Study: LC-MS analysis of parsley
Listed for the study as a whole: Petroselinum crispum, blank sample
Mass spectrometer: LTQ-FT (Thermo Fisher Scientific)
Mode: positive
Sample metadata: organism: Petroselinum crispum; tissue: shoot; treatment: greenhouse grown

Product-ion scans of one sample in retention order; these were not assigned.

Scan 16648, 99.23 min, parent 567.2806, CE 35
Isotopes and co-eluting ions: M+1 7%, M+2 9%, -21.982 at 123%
M (5-25%): 549.357	548.627	523.330	521.447	509.338	507.202	492.944	477.091	434.297	369.273	366.139	365.018	356.850	313.066	309.965	305.267	273.170	270.998 | S (25-60%): 530.735	368.143 | Vs (above 60% of base peak): 567.287	366.960

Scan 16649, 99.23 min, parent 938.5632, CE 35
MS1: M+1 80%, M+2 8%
M (5-25%): 903.813	901.621	891.763	880.680	774.999	739.213	690.130	685.662	479.447	418.436	391.193	375.460 | S (25-60%): 920.475	782.448	578.540	431.456 | Vs (above 60% of base peak): 903.212	449.181	417.133

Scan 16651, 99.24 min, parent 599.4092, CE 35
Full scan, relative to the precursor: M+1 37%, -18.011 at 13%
M (5-25%): 563.439	557.486	523.480	499.357	459.354	417.338	379.339	373.310	365.326	311.285	299.187	291.183	261.198	249.261	247.147	233.146	223.210	209.163 | S (25-60%): 541.473	431.367	377.251 | Vs (above 60% of base peak): 581.380

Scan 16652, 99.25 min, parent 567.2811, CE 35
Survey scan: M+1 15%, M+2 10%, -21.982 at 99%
M (5-25%): 532.164	524.095	507.052	479.400	395.205	370.190	335.305	313.121	305.211	272.009	271.112	269.005	237.100 | S (25-60%): 549.380	548.694	530.429	369.107	368.105	366.167	364.984 | Vs (above 60% of base peak): 531.153	367.116

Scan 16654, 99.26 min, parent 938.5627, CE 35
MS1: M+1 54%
M (5-25%): 921.538	920.706	885.567	881.843	880.499	878.956	840.799	834.482	796.398	780.326	721.600	699.299	685.825	663.395	638.311	574.725	525.484	462.167	431.963	431.204 | S (25-60%): 418.290 | Vs (above 60% of base peak): 417.069

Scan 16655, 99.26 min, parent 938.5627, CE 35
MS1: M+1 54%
S (25-60%): 904.158	809.511	796.433	791.429	749.747	722.901	659.438	635.450	633.795	525.279	513.339	473.063	468.320	432.232	431.116	430.121	315.991 | Vs (above 60% of base peak): 881.602	740.438	641.353	613.639	519.730

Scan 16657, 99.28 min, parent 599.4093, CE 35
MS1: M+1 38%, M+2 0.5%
M (5-25%): 557.480	523.452	499.337	459.337	417.311	413.492	391.391	379.355	365.405	355.386	299.361	273.205	261.308	235.198	233.276	223.102	209.150 | S (25-60%): 563.479	541.389	431.414	377.162 | Vs (above 60% of base peak): 581.534

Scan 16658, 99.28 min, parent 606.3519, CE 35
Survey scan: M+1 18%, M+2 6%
W (below 5%): 322.974 | M (5-25%): 570.970	570.366	366.923	309.097	278.873	265.007	234.975	191.030 | Vs (above 60% of base peak): 409.048

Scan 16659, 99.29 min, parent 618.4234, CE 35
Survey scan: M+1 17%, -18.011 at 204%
M (5-25%): 598.880	588.362	582.232	572.624	544.468	530.111	522.844	520.479	515.306	512.158	502.373	493.188	479.417	471.362	435.273	394.335	364.853	318.232	312.085 | S (25-60%): 562.329 | Vs (above 60% of base peak): 600.545	560.549

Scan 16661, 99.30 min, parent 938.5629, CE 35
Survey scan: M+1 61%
M (5-25%): 878.094	864.711	740.556	737.526	713.456	686.660	623.315	617.360	599.404	435.346	419.173	418.206	417.190	399.165	376.291 | S (25-60%): 891.652	807.440	777.502	649.672	591.436	581.758 | Vs (above 60% of base peak): 904.476

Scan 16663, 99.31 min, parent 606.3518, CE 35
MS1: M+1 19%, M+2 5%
M (5-25%): 570.790	367.099	322.942	309.088	279.044	265.031	235.050	191.006 | Vs (above 60% of base peak): 409.061

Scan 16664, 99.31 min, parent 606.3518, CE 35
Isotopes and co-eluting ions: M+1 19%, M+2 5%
M (5-25%): 577.544	571.817	564.770	549.191	533.201	519.779	503.252	457.358	437.322	425.258	409.257	403.004	389.349	379.079	349.250	326.252	279.027	273.089	271.170 | S (25-60%): 589.422	493.496 | Vs (above 60% of base peak): 547.227

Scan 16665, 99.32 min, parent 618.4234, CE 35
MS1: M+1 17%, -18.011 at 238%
M (5-25%): 560.677	544.375	541.877	539.261	528.497	519.900	508.795	470.214	420.160	415.164	409.665	380.042	379.134	362.968	362.086	331.322	316.071	302.109	209.001 | S (25-60%): 560.052	558.744 | Vs (above 60% of base peak): 600.380

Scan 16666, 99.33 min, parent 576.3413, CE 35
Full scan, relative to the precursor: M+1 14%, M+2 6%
W (below 5%): 277.030 | M (5-25%): 558.502	557.724	526.669	487.495	309.119	265.181	235.073	221.025	190.940	189.110 | Vs (above 60% of base peak): 365.039

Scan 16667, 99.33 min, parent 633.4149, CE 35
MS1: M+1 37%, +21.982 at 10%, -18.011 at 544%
M (5-25%): 602.636	599.117	546.561	539.406	533.798	521.605	514.379	466.568	440.463	427.488	335.130	220.863 | S (25-60%): 617.683	615.336	576.606	484.457	190.916 | Vs (above 60% of base peak): 616.529	493.414	443.158	409.320	264.752

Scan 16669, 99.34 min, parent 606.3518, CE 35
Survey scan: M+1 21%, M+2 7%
W (below 5%): 393.290	307.344 | M (5-25%): 589.368	588.472	573.451	563.385	561.304	558.897	551.330	549.494	548.521	531.517	473.223	409.279	337.749	316.104	271.184	220.986	209.240 | Vs (above 60% of base peak): 547.343

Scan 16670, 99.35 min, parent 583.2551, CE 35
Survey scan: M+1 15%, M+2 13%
M (5-25%): 568.430	566.368	553.404	547.501	525.456	516.504	491.440	485.521	481.345	463.502	441.798	415.392	414.281	378.192	365.265	349.318	307.321	293.197	279.815	263.008	256.958 | Vs (above 60% of base peak): 565.476

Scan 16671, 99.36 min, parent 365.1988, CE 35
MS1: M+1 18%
W (below 5%): 323.349	291.127	279.231	266.880	203.158 | M (5-25%): 347.181	321.157	307.247	276.974	237.246	233.098	190.979	189.196	145.045 | S (25-60%): 234.903 | Vs (above 60% of base peak): 146.931

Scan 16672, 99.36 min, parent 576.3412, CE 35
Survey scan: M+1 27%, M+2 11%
W (below 5%): 532.336	526.991	490.209	219.180 | M (5-25%): 558.570	557.460	525.777	518.396	517.615	439.106	309.016	294.955	278.965	265.051	263.101	235.116	233.156	221.127	191.037	189.155 | Vs (above 60% of base peak): 365.121

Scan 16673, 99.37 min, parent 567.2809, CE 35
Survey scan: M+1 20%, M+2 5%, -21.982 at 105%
S (25-60%): 549.352 | Vs (above 60% of base peak): 477.189	367.241	305.232

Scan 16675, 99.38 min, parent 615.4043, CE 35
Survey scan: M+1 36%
W (below 5%): 514.688	429.658	372.048	370.455	237.996 | M (5-25%): 574.497	557.491	556.556	540.294	498.184	446.472	430.368	391.420	389.065	364.249	353.718	352.362	300.240	276.327	261.325 | Vs (above 60% of base peak): 598.535	558.471

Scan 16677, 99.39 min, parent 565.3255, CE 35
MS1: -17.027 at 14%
W (below 5%): 354.177	310.149	280.147	265.938	236.077	191.118 | M (5-25%): 547.518	528.759	432.987	354.975	312.080	311.019	268.074	266.955	235.072 | S (25-60%): 368.063	365.086	271.096 | Vs (above 60% of base peak): 529.857	367.040	366.138

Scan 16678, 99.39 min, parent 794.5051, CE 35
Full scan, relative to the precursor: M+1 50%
W (below 5%): 762.485	675.560	643.395	560.576	357.251	307.230	236.251 | M (5-25%): 777.048	759.563	758.951	741.331	734.682	731.687	719.371	718.356	679.416	661.521	517.368 | Vs (above 60% of base peak): 597.293

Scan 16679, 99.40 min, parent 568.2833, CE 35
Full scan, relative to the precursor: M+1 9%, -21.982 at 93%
Vs (above 60% of base peak): 477.349	367.127	305.228

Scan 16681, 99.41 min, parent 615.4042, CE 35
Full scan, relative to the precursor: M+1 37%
W (below 5%): 377.349 | M (5-25%): 557.487	429.350	261.273 | Vs (above 60% of base peak): 597.408

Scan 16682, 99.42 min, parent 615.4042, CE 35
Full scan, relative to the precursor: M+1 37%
W (below 5%): 540.544	514.358	445.250	299.090	247.154	180.949 | M (5-25%): 557.423	556.268	444.292	430.432	429.738	428.990	418.469	390.377 | Vs (above 60% of base peak): 598.511	558.395

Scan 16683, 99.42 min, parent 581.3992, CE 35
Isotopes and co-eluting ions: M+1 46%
M (5-25%): 525.113	505.528	501.502	480.681	427.404	395.048	375.394	363.352	351.424	349.305	311.189	307.213	287.167	275.198 | S (25-60%): 539.445	521.169	409.283	247.071 | Vs (above 60% of base peak): 563.553	562.949	523.411	413.424

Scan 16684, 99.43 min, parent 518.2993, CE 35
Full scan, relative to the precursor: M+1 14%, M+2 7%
M (5-25%): 500.801	482.011	352.752	308.960	265.001	232.928 | S (25-60%): 482.831 | Vs (above 60% of base peak): 321.140

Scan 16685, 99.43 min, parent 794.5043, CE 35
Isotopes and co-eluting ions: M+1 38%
M (5-25%): 777.182	776.236	759.853	741.372	734.601	718.343	673.498	633.510	615.311	583.466	579.403	575.164	567.478	541.021	533.289	517.394	365.225	363.951	319.300	307.353 | S (25-60%): 758.909 | Vs (above 60% of base peak): 597.382

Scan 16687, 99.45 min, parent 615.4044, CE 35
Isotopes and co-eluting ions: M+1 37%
W (below 5%): 445.465	389.235	377.242 | M (5-25%): 429.373	261.278 | S (25-60%): 557.401 | Vs (above 60% of base peak): 597.398

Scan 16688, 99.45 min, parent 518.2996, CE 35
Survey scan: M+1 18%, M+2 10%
W (below 5%): 481.706	232.894 | M (5-25%): 500.736	352.846	309.060	265.053 | S (25-60%): 482.895 | Vs (above 60% of base peak): 321.030

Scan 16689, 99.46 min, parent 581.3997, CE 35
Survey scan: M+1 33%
M (5-25%): 525.489	521.356	493.349	481.432	463.270	425.319	421.386	407.227	393.154	373.316	339.717	311.239	299.235	287.097	247.189	245.066	231.070	195.036 | S (25-60%): 539.582	523.505	413.316 | Vs (above 60% of base peak): 563.432

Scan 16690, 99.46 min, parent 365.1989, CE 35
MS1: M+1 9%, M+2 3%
W (below 5%): 337.331	322.710	267.138	215.125 | M (5-25%): 347.322	323.368	307.105	305.249	279.165	277.156	191.048	185.103	144.990 | S (25-60%): 234.998	189.045 | Vs (above 60% of base peak): 146.983

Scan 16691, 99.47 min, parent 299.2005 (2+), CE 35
W (below 5%): 124.988	97.013 | M (5-25%): 555.307	455.273	445.371	443.212	290.319	287.306	281.339	270.276	257.250	248.034	240.043	236.251	228.213	227.179	222.150	215.112	106.956 | S (25-60%): 261.213	249.128 | Vs (above 60% of base peak): 278.216

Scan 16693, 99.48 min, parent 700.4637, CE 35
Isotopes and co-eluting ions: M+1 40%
M (5-25%): 665.269 | S (25-60%): 647.282 | Vs (above 60% of base peak): 503.433

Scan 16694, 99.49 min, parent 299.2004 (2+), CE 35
M (5-25%): 555.427	445.393	443.283	290.248	287.226	284.172	281.194	278.812	270.160	249.173	248.215	240.186	236.142	222.121	215.212	125.060	107.028 | S (25-60%): 455.338	261.166 | Vs (above 60% of base peak): 278.172

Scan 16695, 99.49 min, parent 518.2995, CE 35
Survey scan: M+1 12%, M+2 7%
W (below 5%): 309.034	264.984	232.842 | M (5-25%): 502.017	501.258	483.145	310.002	266.017 | Vs (above 60% of base peak): 483.995	322.068	321.083

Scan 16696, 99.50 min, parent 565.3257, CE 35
M (5-25%): 547.457	546.762	528.089	432.994	355.853	354.841	312.124	311.029	310.204	268.036	267.079	266.072	236.040	234.960	191.096 | S (25-60%): 529.964	368.133	271.139 | Vs (above 60% of base peak): 528.874	367.118	366.132	365.062

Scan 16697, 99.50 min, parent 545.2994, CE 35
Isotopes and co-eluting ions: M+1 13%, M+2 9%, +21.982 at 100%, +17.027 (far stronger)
W (below 5%): 430.019	411.467	277.039 | M (5-25%): 529.303	528.383	527.418	518.488	482.683	413.267	395.322	394.318	308.974	298.349	264.973	263.188	220.932 | S (25-60%): 233.041 | Vs (above 60% of base peak): 321.051

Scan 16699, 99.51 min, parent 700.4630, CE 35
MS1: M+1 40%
W (below 5%): 629.405 | M (5-25%): 665.353	664.743	485.486 | S (25-60%): 647.350 | Vs (above 60% of base peak): 503.391

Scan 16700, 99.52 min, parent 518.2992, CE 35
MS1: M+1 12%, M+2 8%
W (below 5%): 352.973	308.992	233.976	232.994 | M (5-25%): 501.556	353.856	310.147	266.033	265.061 | S (25-60%): 483.271 | Vs (above 60% of base peak): 484.021	322.059	321.071

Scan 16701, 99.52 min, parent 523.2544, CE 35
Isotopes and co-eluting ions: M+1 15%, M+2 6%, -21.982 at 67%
M (5-25%): 504.351	479.240	464.279	463.286	451.323	448.955	399.441	365.275	354.675	333.210	304.885	277.113	273.269	247.286	194.956	155.073 | S (25-60%): 487.594	433.296	421.143	417.411	261.211 | Vs (above 60% of base peak): 505.461

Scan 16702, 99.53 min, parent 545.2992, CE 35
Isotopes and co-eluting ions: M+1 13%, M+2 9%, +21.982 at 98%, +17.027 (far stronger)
W (below 5%): 491.102	474.390	353.152	297.325	235.170 | M (5-25%): 528.432	527.348	518.405	490.116	488.310	487.492	486.550	483.353	412.321	388.657	309.070	296.313	233.050	189.158 | S (25-60%): 265.107 | Vs (above 60% of base peak): 321.083

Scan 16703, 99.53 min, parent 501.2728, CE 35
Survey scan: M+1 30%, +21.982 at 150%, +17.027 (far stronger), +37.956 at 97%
M (5-25%): 483.809	455.195	452.356	441.297	413.078	403.263	393.244	367.277	318.936	312.945	311.201	295.039	291.090	237.099	210.944	181.117 | S (25-60%): 443.464	427.000	411.301	371.291	369.357 | Vs (above 60% of base peak): 483.179

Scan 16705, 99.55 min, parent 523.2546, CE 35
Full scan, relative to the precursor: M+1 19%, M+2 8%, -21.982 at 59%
M (5-25%): 507.220	465.477	461.364	412.924	393.204	363.103	341.225	324.247	309.219	182.971 | S (25-60%): 479.281	435.354	361.182	325.229	323.101	321.121	268.131	261.118	247.023 | Vs (above 60% of base peak): 505.391	504.473	486.983

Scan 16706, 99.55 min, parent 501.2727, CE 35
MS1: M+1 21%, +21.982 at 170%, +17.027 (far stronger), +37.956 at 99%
M (5-25%): 472.993	465.071	444.440	441.506	425.430	413.456	409.451	399.330	391.069	390.307	353.255	345.408	313.274	283.046	271.254	265.119	251.077	241.032 | S (25-60%): 443.366	371.265	319.151 | Vs (above 60% of base peak): 483.415

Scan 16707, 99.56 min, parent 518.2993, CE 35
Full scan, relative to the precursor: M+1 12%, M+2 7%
M (5-25%): 483.940	354.848	354.158	311.147	266.968	265.981	232.934 | S (25-60%): 322.056 | Vs (above 60% of base peak): 484.819	323.105	321.107

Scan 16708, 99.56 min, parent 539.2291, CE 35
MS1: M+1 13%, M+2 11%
M (5-25%): 509.542	493.225	491.848	481.567	480.494	478.865	458.422	452.475	450.428	449.097	425.329	424.187	407.969	407.114	382.232	332.771	323.317	321.312	282.186 | S (25-60%): 437.405 | Vs (above 60% of base peak): 521.445	520.623

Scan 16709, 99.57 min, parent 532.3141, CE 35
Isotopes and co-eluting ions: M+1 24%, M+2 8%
M (5-25%): 482.963	309.106	265.009	233.023	191.043	189.079 | Vs (above 60% of base peak): 321.109

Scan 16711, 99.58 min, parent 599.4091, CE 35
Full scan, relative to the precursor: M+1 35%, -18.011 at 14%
M (5-25%): 564.308	556.497	521.041	499.404	456.748	432.412	417.881	372.042	367.282	365.351	364.312	331.399	247.233	237.226	222.091 | S (25-60%): 516.543	460.347	428.315	378.336	226.057 | Vs (above 60% of base peak): 582.366	542.253

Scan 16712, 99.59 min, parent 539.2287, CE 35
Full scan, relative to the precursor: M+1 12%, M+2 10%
M (5-25%): 500.042	496.713	481.279	471.352	450.673	449.836	424.438	413.369	371.449	359.182	351.089	336.280	335.043	331.339	299.069	237.180	212.905 | S (25-60%): 479.531	282.283	281.293 | Vs (above 60% of base peak): 521.414	520.301

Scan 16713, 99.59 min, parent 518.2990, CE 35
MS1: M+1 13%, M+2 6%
W (below 5%): 502.147	352.801 | M (5-25%): 502.782	483.011	354.889	311.105	267.024	266.201	232.951 | S (25-60%): 484.190	322.131 | Vs (above 60% of base peak): 484.867	323.069	321.045

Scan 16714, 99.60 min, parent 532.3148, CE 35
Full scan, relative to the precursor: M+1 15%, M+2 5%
W (below 5%): 221.161	191.113 | M (5-25%): 482.971	309.139	265.016	233.111	189.055 | Vs (above 60% of base peak): 321.083

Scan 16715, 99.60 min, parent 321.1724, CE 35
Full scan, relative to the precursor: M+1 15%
M (5-25%): 279.102	277.085	235.101	191.022	189.162	147.049	102.938 | S (25-60%): 233.062 | Vs (above 60% of base peak): 144.989

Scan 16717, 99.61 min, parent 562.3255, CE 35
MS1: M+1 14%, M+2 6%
W (below 5%): 190.958 | M (5-25%): 352.752	309.089	265.036	234.979 | S (25-60%): 526.883 | Vs (above 60% of base peak): 365.075

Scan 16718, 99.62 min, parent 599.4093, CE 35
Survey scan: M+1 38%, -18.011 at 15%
M (5-25%): 564.413	558.447	540.174	506.262	500.605	432.409	431.398	418.048	378.336	374.221	364.105	363.256	357.682	301.095	290.356	273.156	233.063	223.221	188.149 | S (25-60%): 583.266	542.384 | Vs (above 60% of base peak): 582.405

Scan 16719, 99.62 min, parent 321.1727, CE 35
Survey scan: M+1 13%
W (below 5%): 263.233 | M (5-25%): 303.345	279.227	277.099	235.136	191.060	102.939 | S (25-60%): 189.003	147.013 | Vs (above 60% of base peak): 233.033	145.030

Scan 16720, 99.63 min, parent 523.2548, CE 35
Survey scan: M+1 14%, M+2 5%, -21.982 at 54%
S (25-60%): 505.488	479.318	434.431	361.248	261.233 | Vs (above 60% of base peak): 433.228

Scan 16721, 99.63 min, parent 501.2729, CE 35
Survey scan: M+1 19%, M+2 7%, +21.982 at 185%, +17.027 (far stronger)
M (5-25%): 483.534	474.519	467.380	442.362	427.022	426.106	421.262	404.427	390.464	360.293	334.239	307.179	294.129	277.178	252.173	235.211	221.042	189.143	188.069	150.093 | S (25-60%): 346.350 | Vs (above 60% of base peak): 484.737

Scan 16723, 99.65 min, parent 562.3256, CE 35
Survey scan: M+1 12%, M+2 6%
W (below 5%): 191.029 | M (5-25%): 309.023	265.078	235.026 | S (25-60%): 526.862 | Vs (above 60% of base peak): 365.142

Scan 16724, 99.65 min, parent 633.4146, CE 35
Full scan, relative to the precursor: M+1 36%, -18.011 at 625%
M (5-25%): 589.085	575.720	559.512	517.294	501.492	489.782	475.019	459.046	427.079	391.223	373.183	276.925	266.288	223.211 | S (25-60%): 597.387	574.986	503.293	487.467	485.164	383.771 | Vs (above 60% of base peak): 615.696	587.277

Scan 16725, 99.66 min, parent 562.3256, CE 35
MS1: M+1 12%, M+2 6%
M (5-25%): 527.840	526.180	309.135	265.039	234.963 | S (25-60%): 526.817	366.147 | Vs (above 60% of base peak): 365.066

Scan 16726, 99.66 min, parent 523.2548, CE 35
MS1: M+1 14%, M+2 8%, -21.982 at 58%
S (25-60%): 506.701	505.433 | Vs (above 60% of base peak): 433.411	261.243
